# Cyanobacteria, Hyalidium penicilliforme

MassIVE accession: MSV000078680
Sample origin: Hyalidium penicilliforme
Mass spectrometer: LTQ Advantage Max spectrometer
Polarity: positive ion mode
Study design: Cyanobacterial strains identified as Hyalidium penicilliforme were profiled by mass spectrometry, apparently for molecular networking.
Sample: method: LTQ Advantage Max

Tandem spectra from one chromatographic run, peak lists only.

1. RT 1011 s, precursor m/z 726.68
708.26 | 3
666.94 | 100
607.01 | 3
598.98 | 57
539.01 | 29
485.82 | 2
482.73 | 3
479.18 | 3
456.90 | 3
414.92 | 3
397.17 | 3
355.05 | 4
295.18 | 4

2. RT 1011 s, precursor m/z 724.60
715.00 | 29
707.46 | 42
706.34 | 76
705.62 | 55
679.13 | 64
673.03 | 31
664.30 | 79
645.95 | 23
623.89 | 28
544.69 | 62
497.25 | 56
496.10 | 100
484.69 | 86
436.29 | 23
403.17 | 31
292.05 | 38
279.21 | 34
259.95 | 36

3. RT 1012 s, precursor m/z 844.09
834.29 | 16
827.12 | 4
807.30 | 9
800.50 | 6
738.95 | 11
714.18 | 100
713.15 | 34
699.23 | 5
617.37 | 9
599.31 | 2
597.45 | 6
558.09 | 8
551.08 | 5
518.50 | 4
507.42 | 4
485.92 | 10
441.20 | 4
420.43 | 5

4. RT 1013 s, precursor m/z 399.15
381.11 | 100
363.12 | 36
345.28 | 7
337.17 | 6
321.24 | 9
303.11 | 8
279.20 | 12
277.13 | 9
267.14 | 18
253.19 | 61
251.21 | 15
241.04 | 9
213.03 | 16
211.06 | 26
199.08 | 8
196.94 | 7
187.02 | 7
185.03 | 10

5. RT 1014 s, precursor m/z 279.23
261.05 | 100
243.18 | 45
237.18 | 20
235.03 | 19
223.16 | 29
209.07 | 45
204.88 | 27
195.08 | 27
190.99 | 18
187.13 | 20
179.01 | 17
173.03 | 28
164.93 | 26
150.99 | 22
137.01 | 32
122.89 | 29
108.95 | 40
94.85 | 42

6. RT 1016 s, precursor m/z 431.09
431.05 | 69
417.11 | 20
415.61 | 12
413.25 | 31
412.45 | 37
399.24 | 100
381.35 | 13
369.36 | 17
356.30 | 16
328.08 | 14
324.07 | 13
299.41 | 20
279.02 | 17
277.13 | 27
218.37 | 14
167.98 | 18
157.79 | 12
146.97 | 19

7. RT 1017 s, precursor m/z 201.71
186.03 | 8
182.99 | 8
174.12 | 14
172.95 | 14
160.04 | 31
158.99 | 100
147.60 | 6
145.10 | 31
141.31 | 7
133.10 | 8
130.85 | 34
129.78 | 7
122.29 | 9
121.02 | 5
118.78 | 10
107.32 | 18
94.94 | 5
92.60 | 11

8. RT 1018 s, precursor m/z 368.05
350.02 | 3
335.93 | 100
270.07 | 5
253.01 | 15
238.02 | 2
220.96 | 17
218.99 | 12
202.99 | 4
186.97 | 7
179.02 | 2
158.96 | 2
144.96 | 2
115.90 | 9

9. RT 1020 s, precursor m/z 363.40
266.04 | 100
232.03 | 30
168.86 | 21
150.93 | 20
140.98 | 2
134.91 | 4

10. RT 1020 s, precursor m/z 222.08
216.62 | 41
208.30 | 16
207.32 | 47
204.04 | 26
194.12 | 89
189.85 | 41
184.07 | 36
178.96 | 22
178.16 | 22
177.07 | 17
166.03 | 100
165.17 | 20
151.06 | 16
138.04 | 19
124.02 | 32
122.99 | 25
97.77 | 18
82.80 | 20

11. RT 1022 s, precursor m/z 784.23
766.45 | 40
765.81 | 5
765.11 | 14
752.42 | 9
751.29 | 15
748.35 | 3
740.46 | 4
739.38 | 7
697.57 | 3
684.43 | 4
657.25 | 7
649.56 | 4
622.21 | 33
621.21 | 100
604.36 | 5
603.25 | 18
584.77 | 4
557.32 | 7

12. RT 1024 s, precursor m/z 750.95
670.92 | 6
669.93 | 30
668.90 | 100
609.92 | 5
608.90 | 17
548.90 | 6
484.88 | 2
